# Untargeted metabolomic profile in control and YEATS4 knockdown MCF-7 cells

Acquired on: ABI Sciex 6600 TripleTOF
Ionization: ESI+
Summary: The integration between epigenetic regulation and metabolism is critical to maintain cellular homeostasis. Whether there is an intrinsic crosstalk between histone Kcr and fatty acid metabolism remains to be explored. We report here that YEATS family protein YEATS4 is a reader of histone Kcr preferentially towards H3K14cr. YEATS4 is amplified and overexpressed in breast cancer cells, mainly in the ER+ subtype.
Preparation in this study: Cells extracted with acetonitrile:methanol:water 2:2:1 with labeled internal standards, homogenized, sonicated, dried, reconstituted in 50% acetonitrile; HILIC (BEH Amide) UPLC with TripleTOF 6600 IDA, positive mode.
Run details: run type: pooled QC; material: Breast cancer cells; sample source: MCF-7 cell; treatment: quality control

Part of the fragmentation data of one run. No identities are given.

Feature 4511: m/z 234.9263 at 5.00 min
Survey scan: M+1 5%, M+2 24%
MZ RelativeIntensity
40.9604 501
43.0175 125
78.0085 107
78.9397 107
80.0650 107
80.9350 107
136.9403 999
176.8841 250
178.8746 760
189.9734 125

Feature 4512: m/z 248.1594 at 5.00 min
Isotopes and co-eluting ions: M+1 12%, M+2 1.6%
MZ RelativeIntensity
43.0202 45
57.0330 34
60.0837 73
69.0352 34
85.0314 999
94.9300 45
103.0422 82
144.1050 56

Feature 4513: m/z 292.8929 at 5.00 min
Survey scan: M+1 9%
MZ RelativeIntensity
60.0805 89
85.0314 358
94.9314 999
96.9341 447
156.0142 89
176.8803 447
177.8855 89
194.8783 89
196.9575 89
197.7946 89

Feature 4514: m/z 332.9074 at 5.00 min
MZ RelativeIntensity
136.9436 999
176.8785 101
178.8765 55

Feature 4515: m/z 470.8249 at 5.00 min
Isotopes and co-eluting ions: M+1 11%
MZ RelativeIntensity
67.0816 38
94.9300 38
116.0739 38
136.9453 230
176.8803 999
178.8765 113
191.9894 38
201.8752 38
297.9577 38
316.7971 76

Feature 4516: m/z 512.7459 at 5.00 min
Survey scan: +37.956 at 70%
MZ RelativeIntensity
136.9485 96
151.8903 96
176.8841 999
178.8822 289
234.9220 192
295.9524 192
314.8066 385
316.7946 192
370.7755 192
414.7563 385

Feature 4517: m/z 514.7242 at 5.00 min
MZ RelativeIntensity
44.0225 50
176.8803 999
178.8803 386
220.9205 99
314.8091 99
316.7971 248
318.7963 99
372.7753 99
414.7448 99
452.7295 99

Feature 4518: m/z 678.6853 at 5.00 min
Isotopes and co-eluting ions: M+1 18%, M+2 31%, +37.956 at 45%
MZ RelativeIntensity
69.8890 46
176.8841 139
178.8765 139
246.8457 46
336.6754 92
454.7142 231
456.7093 139
508.6771 92
510.6791 999
554.6918 92

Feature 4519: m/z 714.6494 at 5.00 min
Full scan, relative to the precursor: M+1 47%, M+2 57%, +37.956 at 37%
MZ RelativeIntensity
176.8841 895
396.8061 272
452.7026 272
454.7172 545
508.6802 409
510.6823 999
528.6351 409
528.7417 409
554.6620 409
590.6425 681

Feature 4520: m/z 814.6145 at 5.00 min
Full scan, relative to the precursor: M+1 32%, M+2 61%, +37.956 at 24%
MZ RelativeIntensity
176.8785 442
494.7855 221
554.6951 221
584.6363 221
590.6322 221
592.6388 741
592.7791 221
610.6671 331
646.5901 999
690.6201 694

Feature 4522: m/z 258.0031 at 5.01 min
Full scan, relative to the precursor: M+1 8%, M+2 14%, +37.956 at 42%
MZ RelativeIntensity
72.8955 500
98.9844 500
127.0414 999
156.9072 500
164.0404 500
222.7856 999
224.8123 999
225.0147 999
226.7720 999
227.1658 999

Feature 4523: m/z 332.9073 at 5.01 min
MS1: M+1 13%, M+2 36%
MZ RelativeIntensity
136.9436 999
176.8822 41
178.8803 54

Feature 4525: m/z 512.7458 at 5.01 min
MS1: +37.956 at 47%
MZ RelativeIntensity
94.9300 438
136.9420 182
138.9458 60
176.8804 999
178.8803 192
234.9264 120
314.8041 166
316.7996 90
370.7593 120
414.7477 90

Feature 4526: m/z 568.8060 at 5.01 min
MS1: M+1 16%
MZ RelativeIntensity
74.9642 34
176.8822 999
178.8747 67
183.1820 34
314.7991 101
316.7921 101
327.0672 34
331.1132 34
370.7593 134
372.7672 134

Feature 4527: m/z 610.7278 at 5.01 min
MZ RelativeIntensity
65.0949 71
176.8804 998
178.8822 141
314.8016 282
316.7946 353
355.0767 212
356.0864 141
370.7701 999
412.7723 141
414.7763 577

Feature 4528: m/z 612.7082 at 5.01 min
MZ RelativeIntensity
176.8785 894
178.8803 158
314.8016 105
316.7971 105
318.8967 211
356.8744 211
370.7729 211
372.7672 510
414.7735 158
452.7265 999

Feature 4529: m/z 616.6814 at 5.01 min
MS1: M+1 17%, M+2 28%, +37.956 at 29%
MZ RelativeIntensity
176.8804 999
178.8916 190
180.8801 190
298.8243 285
314.8565 285
316.8546 190
358.8764 190
396.8033 506
452.7176 285
454.7232 285

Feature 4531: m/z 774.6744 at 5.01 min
MZ RelativeIntensity
176.8766 477
454.7173 273
470.7483 219
472.7599 219
508.6803 563
552.6911 646
570.7066 273
590.6322 442
606.6624 999
608.6649 349

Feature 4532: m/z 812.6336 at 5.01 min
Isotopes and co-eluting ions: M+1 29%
MZ RelativeIntensity
176.8916 154
510.6855 206
552.6878 206
554.6951 206
590.6425 798
592.6285 206
606.6694 154
608.6752 999
646.6188 206
688.6198 409

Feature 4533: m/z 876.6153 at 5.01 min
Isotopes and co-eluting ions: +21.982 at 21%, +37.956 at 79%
MZ RelativeIntensity
176.8804 252
508.6961 82
590.6254 123
592.6594 123
646.6009 999
648.5965 404
660.6059 123
690.6127 549
692.6344 205
708.6411 123

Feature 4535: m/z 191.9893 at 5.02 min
MZ RelativeIntensity
42.0141 428
43.0341 428
46.0224 428
49.0303 428
108.1323 500
115.9725 500
124.0840 500
138.1567 999
151.0065 500
183.1116 500

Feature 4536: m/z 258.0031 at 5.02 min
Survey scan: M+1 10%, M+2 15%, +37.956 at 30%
MZ RelativeIntensity
85.0314 500
90.9363 500
98.9774 999
175.0181 428
176.9514 428
177.1197 428
178.9912 428
180.0476 428
181.0276 428
200.7685 500

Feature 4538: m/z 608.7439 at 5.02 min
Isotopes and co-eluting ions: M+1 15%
MZ RelativeIntensity
58.9173 36
94.9314 999
136.9420 182
138.9425 109
176.8841 732
178.8709 109
305.2454 73
314.7967 298
412.7838 403
454.7262 182

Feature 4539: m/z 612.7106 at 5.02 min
MZ RelativeIntensity
108.9654 136
176.8785 999
178.8803 136
234.9285 136
318.8967 273
356.8718 205
372.7672 700
414.7763 273
416.8798 205
452.7086 879

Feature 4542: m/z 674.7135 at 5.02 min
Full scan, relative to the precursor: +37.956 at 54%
MZ RelativeIntensity
176.8822 367
178.8765 148
370.7674 172
372.7672 339
414.7706 197
452.7176 999
454.7202 206
470.7513 325
508.6866 417
550.7006 421

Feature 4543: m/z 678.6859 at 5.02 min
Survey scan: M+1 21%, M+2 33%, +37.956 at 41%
MZ RelativeIntensity
176.8822 427
178.8822 148
316.8071 99
374.7860 99
414.7964 99
452.7235 286
454.7322 247
456.7213 148
510.6823 999
554.7117 148

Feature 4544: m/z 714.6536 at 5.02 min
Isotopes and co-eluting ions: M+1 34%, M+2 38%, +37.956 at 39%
MZ RelativeIntensity
176.8822 999
178.8840 351
233.9193 176
316.8496 176
374.7697 176
396.8061 263
398.8131 176
454.7173 351
510.6918 639
590.6527 437

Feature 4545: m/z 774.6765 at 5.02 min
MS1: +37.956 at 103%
MZ RelativeIntensity
176.8804 390
454.7232 299
508.6898 594
510.6823 402
552.6944 999
554.6951 320
570.7267 294
590.6288 442
606.6694 911
608.6579 454

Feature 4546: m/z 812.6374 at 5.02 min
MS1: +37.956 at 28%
MZ RelativeIntensity
176.8804 491
510.6886 257
552.7010 382
554.6918 206
590.6254 843
592.6456 257
606.6797 295
608.6614 999
652.6832 206
688.6272 374

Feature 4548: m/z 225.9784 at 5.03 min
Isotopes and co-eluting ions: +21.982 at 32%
MZ RelativeIntensity
76.0032 500
79.0583 500
84.0661 500
102.0076 500
102.9751 999
120.0578 999
139.8550 500
172.1037 500
183.0678 500
210.8259 500

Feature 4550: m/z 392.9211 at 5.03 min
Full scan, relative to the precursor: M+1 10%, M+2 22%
MZ RelativeIntensity
40.9649 76
94.9286 152
96.9313 152
136.9435 999
176.0290 76
176.8765 379
177.8872 152
178.8745 228
195.0057 76
294.9377 152

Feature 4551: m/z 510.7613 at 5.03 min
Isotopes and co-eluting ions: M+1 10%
MZ RelativeIntensity
87.0585 34
136.9386 68
176.8802 999
178.8745 136
215.2236 34
225.9747 34
314.7990 551
316.7944 68
413.2176 68
454.7020 68

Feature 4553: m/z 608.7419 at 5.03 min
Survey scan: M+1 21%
MZ RelativeIntensity
136.9452 427
176.8765 909
178.8802 213
234.9262 725
306.7891 107
314.7990 739
412.7778 999
452.7113 107
454.7140 213
510.6883 107

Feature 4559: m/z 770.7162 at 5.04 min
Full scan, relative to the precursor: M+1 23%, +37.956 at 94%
MZ RelativeIntensity
176.8840 614
412.7835 270
414.7761 335
452.7262 354
468.7468 999
510.7645 250
512.7643 448
550.6904 688
566.7380 842
568.7371 323

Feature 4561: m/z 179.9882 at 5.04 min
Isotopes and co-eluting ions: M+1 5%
MZ RelativeIntensity
40.9667 333
41.9339 285
45.0352 999
55.9219 285
56.9640 666
61.0110 285
62.0151 285
92.0587 333
94.9272 333
122.1006 333

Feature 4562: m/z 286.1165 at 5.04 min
MZ RelativeIntensity
98.1291 999
150.1046 999
163.1595 999
190.9605 856
194.1843 856
195.0842 856
198.0377 856
199.8713 856
200.1337 856
201.1848 856

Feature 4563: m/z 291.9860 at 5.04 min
MZ RelativeIntensity
40.9613 289
43.9339 50
89.9045 58
94.9327 999
176.8821 565
184.1189 50
184.8443 50
191.9912 116
193.9865 376
235.7606 58

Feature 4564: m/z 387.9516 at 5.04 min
MZ RelativeIntensity
101.0617 42
111.0481 55
129.0594 83
136.9435 42
191.9893 999

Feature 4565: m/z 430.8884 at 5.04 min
MZ RelativeIntensity
136.9435 999
234.9262 74

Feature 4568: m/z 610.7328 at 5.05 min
MZ RelativeIntensity
136.9452 215
176.8821 999
178.8802 116
234.9262 265
236.9208 145
314.7990 436
316.7919 364
316.9270 145
370.7645 657
414.7761 293

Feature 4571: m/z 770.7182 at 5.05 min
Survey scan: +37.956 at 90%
MZ RelativeIntensity
176.8802 520
412.7835 329
414.7875 392
468.7498 733
470.7388 409
510.7645 255
512.7548 707
550.6970 999
566.7280 675
568.7338 400

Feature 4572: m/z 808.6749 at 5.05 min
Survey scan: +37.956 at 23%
MZ RelativeIntensity
176.8802 458
452.7173 229
468.7498 174
470.7419 227
508.6799 271
512.7675 174
550.6937 999
568.7204 714
606.6689 217
648.6784 409

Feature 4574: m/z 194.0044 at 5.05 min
MZ RelativeIntensity
40.9640 999
52.8983 214
55.9208 214
58.8935 214
60.9671 214
65.9982 214
67.9001 214
68.8811 214
79.9292 214
81.0475 214

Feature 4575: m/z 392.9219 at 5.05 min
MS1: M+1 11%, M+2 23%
MZ RelativeIntensity
44.0439 57
94.9313 171
96.9230 114
125.0438 57
136.9419 999
155.9123 57
165.9629 57
178.8802 114
194.9841 114
196.9988 171

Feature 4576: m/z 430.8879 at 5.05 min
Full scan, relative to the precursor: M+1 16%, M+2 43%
MZ RelativeIntensity
136.9452 999
234.9240 62

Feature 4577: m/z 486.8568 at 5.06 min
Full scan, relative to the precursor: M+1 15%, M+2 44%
MZ RelativeIntensity
94.9313 339
136.9435 999
176.8821 33
178.8745 33
191.9834 66
192.9134 151
234.1664 33
234.9305 97
290.8944 50

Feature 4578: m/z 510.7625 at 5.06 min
MZ RelativeIntensity
94.9327 85
108.0825 43
128.0173 43
176.8802 999
178.8839 85
212.8571 85
234.9219 85
314.8014 544
397.4444 85
454.7139 85

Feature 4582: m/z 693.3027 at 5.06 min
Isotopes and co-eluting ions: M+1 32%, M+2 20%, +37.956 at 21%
MZ RelativeIntensity
176.8821 52
192.9134 13
234.9240 18
236.9229 13
290.8920 23
619.2573 29
631.2615 42
649.2798 266
675.2863 43
693.3035 999

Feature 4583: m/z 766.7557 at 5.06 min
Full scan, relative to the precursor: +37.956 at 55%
MZ RelativeIntensity
176.8821 476
330.8317 309
372.8429 320
374.8401 248
412.7749 406
428.8116 581
472.8114 284
510.7581 952
526.7977 537
693.2998 999

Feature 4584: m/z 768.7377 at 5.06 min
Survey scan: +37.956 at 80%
MZ RelativeIntensity
176.8802 629
372.8483 193
412.7834 851
414.7731 238
430.8103 249
468.7467 486
510.7549 999
512.7642 404
566.7279 753
608.7510 364

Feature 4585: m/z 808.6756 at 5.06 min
MZ RelativeIntensity
176.8783 421
452.7172 283
468.7467 283
470.7540 315
510.7518 226
550.6870 999
566.7112 313
568.7271 697
606.6689 226
648.6819 460

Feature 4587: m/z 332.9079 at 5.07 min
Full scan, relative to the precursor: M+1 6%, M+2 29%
MZ RelativeIntensity
136.9452 999

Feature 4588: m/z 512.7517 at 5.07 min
MZ RelativeIntensity
136.9435 999
176.8840 242
178.8802 88
218.9508 58
234.9240 101
314.7964 78
316.7918 126
370.7726 58

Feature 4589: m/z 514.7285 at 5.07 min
MZ RelativeIntensity
136.9452 170
138.9407 88
176.8821 999
178.8839 88
220.9454 88
234.9283 88
314.8039 118
316.7993 118
318.8990 147
452.7083 118

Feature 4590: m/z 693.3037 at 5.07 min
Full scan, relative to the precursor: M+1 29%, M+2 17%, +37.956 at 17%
MZ RelativeIntensity
176.8802 12
619.2608 16
631.2545 35
649.2690 238
675.2790 22
693.3072 999

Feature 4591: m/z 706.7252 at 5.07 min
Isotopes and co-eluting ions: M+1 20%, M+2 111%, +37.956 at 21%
MZ RelativeIntensity
176.8783 229
178.8820 36
314.7989 36
412.7749 259
510.7518 91
649.2619 235
675.2972 36
693.2998 999

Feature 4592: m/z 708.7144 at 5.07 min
MZ RelativeIntensity
176.8802 381
178.8802 209
234.9283 209
314.7964 261
370.7672 999
412.7720 413
414.7817 464
468.7498 612
512.7737 259
566.7245 209

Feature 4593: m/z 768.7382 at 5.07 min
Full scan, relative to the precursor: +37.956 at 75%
MZ RelativeIntensity
176.8802 636
370.7672 239
412.7749 854
414.7760 408
430.8103 290
468.7498 689
510.7581 999
512.7642 565
528.7898 242
566.7313 692

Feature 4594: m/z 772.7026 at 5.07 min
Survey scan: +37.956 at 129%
MZ RelativeIntensity
176.8783 619
414.7760 274
452.7202 234
470.7479 476
508.6894 269
510.7645 240
550.6903 999
552.6940 782
568.7203 486
606.6655 461

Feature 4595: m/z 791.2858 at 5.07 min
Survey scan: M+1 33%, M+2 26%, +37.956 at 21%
MZ RelativeIntensity
176.8802 36
649.2834 35
693.3035 519
701.2525 999
713.2534 38
731.2652 53
